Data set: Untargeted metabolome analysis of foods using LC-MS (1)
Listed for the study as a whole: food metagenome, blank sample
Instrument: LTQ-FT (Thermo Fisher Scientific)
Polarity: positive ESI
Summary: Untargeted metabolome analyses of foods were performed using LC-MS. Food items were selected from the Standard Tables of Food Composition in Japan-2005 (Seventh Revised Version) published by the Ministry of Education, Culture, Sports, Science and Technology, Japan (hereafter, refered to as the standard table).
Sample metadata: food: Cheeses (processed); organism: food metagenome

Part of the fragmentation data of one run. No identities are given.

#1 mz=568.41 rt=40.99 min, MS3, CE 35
m/e	rel. int.
183.2694	2.5
215.3298	3.0
226.1257	13.4
227.1617	12.6
244.1755	2.5
259.1546	2.3
277.4758	3.6
294.8352	2.9
321.3561	4.7
337.3891	4.9
339.2855	15.8
340.3378	12.8
341.2536	4.3
342.1633	4.7
343.4721	3.0
355.2524	16.9
356.2998	39.2
357.2877	7.1
358.1999	5.4
434.1381	3.7
436.2886	2.6
439.3502	5.3
451.0984	22.8
452.2177	11.8
453.3586	14.8
454.3077	35.4
455.2845	25.4
469.2388	24.2
470.2172	3.5
471.2348	8.3
522.5312	10.8
523.5464	5.9
533.3099	22.7
540.5374	38.4
550.3063	100.0
551.4771	64.6

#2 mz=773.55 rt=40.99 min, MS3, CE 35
m/e	rel. int.
252.9803	1.6
288.3350	1.4
294.0641	3.0
305.1226	3.7
322.0492	1.3
338.8903	14.5
339.5878	2.0
366.1343	1.2
407.2073	6.7
423.9713	2.7
434.9794	2.0
452.0767	15.3
453.0984	1.6
548.3618	1.8
574.4943	1.2
580.4190	4.1
581.6629	1.2
608.4649	24.7
609.4805	7.9
626.5024	100.0
627.5577	13.1
644.8454	1.7
645.6128	2.0
738.4589	3.6
739.4122	2.4
745.8249	1.0
755.6035	11.1
756.5286	16.7

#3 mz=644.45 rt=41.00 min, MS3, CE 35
m/e	rel. int.
271.1360	4.8
304.1277	1.2
310.9853	1.9
339.0071	1.5
341.3831	3.1
357.1433	5.6
366.5287	1.0
384.1824	4.4
425.2413	2.6
470.1705	1.7
480.2543	2.2
498.4036	9.3
515.5007	39.9
566.3165	1.2
584.6761	1.0
608.6252	1.6
609.5945	3.1
610.5102	2.7
626.4588	100.0
627.3925	28.0

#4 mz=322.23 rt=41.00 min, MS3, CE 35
m/e	rel. int.
111.9001	1.9
140.0216	1.5
157.1554	9.9
158.0143	4.6
175.1365	17.0
190.1291	9.4
217.2382	4.0
245.0904	1.6
262.1903	9.6
263.2032	16.7
287.2711	11.5
288.2294	4.6
304.3944	21.5
305.2558	100.0

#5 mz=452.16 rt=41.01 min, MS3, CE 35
m/e	rel. int.
311.1013	1.0
339.1263	71.6
406.7423	4.7
407.3509	2.9
424.0809	100.0
433.9847	1.0

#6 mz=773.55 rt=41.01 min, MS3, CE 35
m/e	rel. int.
253.2079	1.6
305.3409	4.3
306.1495	1.1
311.1299	4.1
339.0690	11.8
340.1572	2.7
366.2314	1.1
407.2295	8.1
408.2481	1.2
418.4805	2.0
424.0197	5.3
434.5909	2.1
435.7800	1.3
452.2751	5.7
548.4206	5.0
573.6749	1.4
574.3441	1.6
580.4778	5.1
608.4509	24.6
609.4302	5.7
626.4561	100.0
627.4640	18.9
645.5551	4.3
646.4572	2.2
714.6131	2.1
728.8036	1.0
738.6230	1.2
755.5043	9.7
756.5334	12.1
757.5446	2.8

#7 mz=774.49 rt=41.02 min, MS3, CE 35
m/e	rel. int.
253.0170	2.2
305.1697	2.8
306.3651	3.1
338.4489	2.0
339.2693	2.8
340.0135	7.4
365.8219	2.3
382.4852	1.9
401.4976	3.9
407.3138	3.6
408.3168	4.1
409.3732	2.8
424.1232	8.2
425.2856	7.8
434.3523	2.2
435.1346	2.2
436.2651	3.2
452.3743	2.8
479.2681	1.8
498.3513	2.5
523.7396	4.2
547.3893	2.4
548.5816	3.8
549.5028	5.6
575.3978	2.5
581.5903	2.5
608.5143	5.0
609.4993	20.8
610.6031	3.3
626.5699	26.6
627.4379	100.0
645.6647	10.2
732.6288	2.1
740.5579	4.2
756.6855	12.2
757.5834	19.6

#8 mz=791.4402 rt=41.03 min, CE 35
m/e	rel. int.
305.3527	2.3
310.9909	1.4
322.2739	1.1
339.2210	4.4
357.1642	4.2
366.3603	1.1
407.2899	1.4
424.0557	1.7
435.4456	1.7
452.1708	3.1
470.1447	1.0
515.5526	3.3
531.5219	1.2
546.1659	1.6
548.4619	2.4
592.5383	1.0
598.4343	2.4
608.4692	3.1
609.3541	2.9
626.4398	28.0
627.5015	2.7
644.4808	45.5
645.6001	4.5
662.5047	54.7
755.5923	1.4
756.5761	4.1
773.5087	100.0
774.4750	22.1

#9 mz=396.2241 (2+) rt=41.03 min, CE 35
m/e	rel. int.
119.9445	2.3
166.0960	11.6
226.0230	2.4
244.0363	2.5
304.7097	2.3
311.0410	2.8
322.2475	100.0
339.0942	23.4
357.1672	1.3
364.2542	2.9
378.5201	13.7
387.3232	32.7
407.1519	2.4
424.0258	25.9
435.3749	31.6
452.2138	82.2
548.4122	8.1
591.4016	2.0
608.4348	46.7
626.5764	4.5

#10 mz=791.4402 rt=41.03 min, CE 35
m/e	rel. int.
311.0344	1.8
339.0600	5.7
341.1704	1.7
357.0164	4.0
358.2870	1.3
407.1003	3.9
424.1400	3.2
425.1754	2.1
435.3765	2.1
451.3238	1.5
452.0710	2.0
453.3447	1.3
470.3613	2.5
497.4154	2.2
515.2922	2.2
548.6295	3.1
574.3702	1.6
592.4276	1.8
598.6370	1.6
608.4284	2.6
609.4481	5.5
610.5323	1.3
626.4775	29.4
627.5158	12.8
628.4488	2.0
644.5202	41.8
645.5797	20.0
646.5584	1.7
662.5618	60.7
663.5909	26.4
739.4561	2.2
756.6551	6.2
757.4954	2.5
773.5142	100.0
774.5226	75.1
775.5861	11.8

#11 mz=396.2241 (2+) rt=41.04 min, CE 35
m/e	rel. int.
119.9936	1.9
166.0140	12.3
167.1192	1.7
226.0581	1.7
244.2057	2.3
304.7549	2.2
311.0999	1.6
322.2544	100.0
323.3623	13.7
339.0338	18.9
340.1277	2.9
357.1057	1.3
364.4002	5.3
378.4567	12.5
379.3678	1.8
387.3830	58.5
388.2736	2.8
389.0708	1.3
407.1066	1.8
424.0362	20.3
425.1519	3.6
435.3109	26.1
436.2871	6.6
452.1355	72.7
453.2169	14.8
548.4699	6.0
549.5346	2.8
591.5146	1.9
608.4625	42.7
609.4750	12.0
626.4609	1.8

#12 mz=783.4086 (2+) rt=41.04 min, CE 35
m/e	rel. int.
244.0748	8.6
263.0545	1.6
479.1198	2.5
507.1802	3.2
530.5502	9.1
579.6003	1.4
643.6669	4.4
644.5056	1.4
652.5161	100.0
653.6032	1.9
661.5301	2.4
695.3370	2.3
710.3486	7.2
711.1917	1.4
734.0814	4.2
765.7513	1.5
766.5272	1.0
816.4083	3.0
871.6754	1.2
905.4542	2.0
962.5294	2.3
1059.5803	44.9
1060.6074	19.4
1061.5762	2.0
1206.5981	2.9
1286.6879	1.1
1303.7592	8.0
1304.8036	5.1
1305.8114	1.2
1322.7191	77.3
1323.7909	16.1
